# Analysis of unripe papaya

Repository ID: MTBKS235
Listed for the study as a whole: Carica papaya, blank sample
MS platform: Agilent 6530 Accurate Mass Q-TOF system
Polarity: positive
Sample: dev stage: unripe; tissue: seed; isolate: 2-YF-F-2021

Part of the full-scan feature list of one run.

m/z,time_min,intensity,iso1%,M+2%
246.176,16.01,2.4e3,46,-
491.343,16.01,1.6e3,40,-
579.143,16.02,2.4e3,41,-
198.937,16.03,1.6e3,-,-
223.986,16.04,1.8e3,-,-
128.023,16.08,1.3e3,-,-
182.968,16.08,1.4e3,-,-
140.952,16.14,1.3e3,-,-
182.971,16.17,1.2e3,-,-
491.343,16.18,2.0e3,42,-
389.254,16.18,1.3e3,-,-
140.954,16.19,1.2e3,-,-
245.183,16.19,1.9e3,-,-
188.091,16.21,1.9e3,-,-
223.988,16.21,1.6e3,-,-
372.200,16.21,1.4e3,-,-
152.035,16.21,1.2e3,-,-
193.142,16.23,3.7e3,-,-
336.207,16.23,1.9e3,-,-
130.158,16.23,1.3e3,-,-
117.091,16.25,1.5e3,-,-
219.109,16.27,1.3e3,-,-
243.122,16.28,1.8e3,-,-
289.163,16.29,1.3e3,-,-
232.027,16.30,1.2e3,-,-
308.039,16.31,1.7e3,-,-
138.512,16.31,1.4e3,-,-
160.544,16.31,1.4e3,-,-
107.045,16.32,1.3e3,-,-
537.048,16.32,1.2e3,-,-
336.984,16.32,1.7e3,-,-
158.002,16.32,1.7e3,-,-
409.052,16.32,1.6e3,-,-
267.079,16.33,2.8e3,-,-
333.014,16.33,2.6e3,-,-
250.053,16.33,2.0e3,-,-
395.068,16.33,1.2e3,-,-
756.131,16.33,2.8e3,74,-
318.078,16.33,2.5e3,-,-
150.539,16.33,2.0e3,-,-
737.162,16.33,1.8e3,-,-
514.080,16.33,1.7e3,28,34
772.109,16.33,1.3e3,59,-
171.990,16.34,3.1e3,-,-
319.204,16.34,2.2e3,22,-
765.108,16.34,2.0e3,-,-
500.102,16.34,1.6e3,-,-
152.036,16.34,3.2e3,-,-
505.089,16.34,2.1e3,54,-
528.045,16.34,2.0e3,-,-
176.068,16.34,1.6e3,-,-
278.026,16.34,1.6e3,-,-
375.572,16.34,1.4e3,-,-
122.059,16.34,1.4e3,-,-
642.591,16.34,1.2e3,-,-
289.025,16.34,3.4e3,-,-
766.111,16.34,2.9e3,45,26
788.082,16.34,2.1e3,-,-
758.129,16.34,1.9e3,38,-
160.044,16.34,1.7e3,-,-
258.075,16.34,1.7e3,-,-
129.506,16.34,1.6e3,-,-
524.051,16.34,1.3e3,47,-
159.023,16.34,1.2e3,-,-
289.028,16.35,3.0e3,-,-
216.049,16.35,2.9e3,-,-
317.042,16.35,1.9e3,-,-
257.182,16.35,1.5e3,-,-
537.044,16.35,1.5e3,-,-
364.133,16.35,1.4e3,-,-
230.031,16.35,1.2e3,-,-
257.544,16.35,2.2e3,-,-
142.532,16.35,1.7e3,-,-
232.025,16.35,1.4e3,-,-
752.144,16.35,1.3e3,-,-
192.063,16.36,3.5e3,-,-
277.027,16.36,2.2e3,-,-
274.090,16.36,1.8e3,-,-
197.038,16.36,1.6e3,-,-
307.045,16.36,1.7e3,-,-
789.084,16.36,1.3e3,-,-
378.570,16.36,1.8e3,49,-
241.077,16.36,1.3e3,-,-
302.066,16.37,1.5e3,-,-
259.076,16.37,1.2e3,-,-
159.022,16.38,1.8e3,-,-
336.987,16.38,1.5e3,-,-
193.076,16.39,2.1e3,-,-
151.536,16.41,1.6e3,-,-
407.235,16.41,1.6e3,-,-
216.053,16.41,1.4e3,-,-
333.010,16.41,1.4e3,-,-
509.129,16.42,1.2e3,-,-
530.105,16.43,1.4e3,-,-
346.074,16.43,1.5e3,-,-
130.962,16.43,1.2e3,-,-
59.050,16.43,1.8e3,-,-
182.977,16.45,1.3e3,-,-
140.955,16.45,1.2e3,-,-
111.009,16.51,1.9e3,-,-
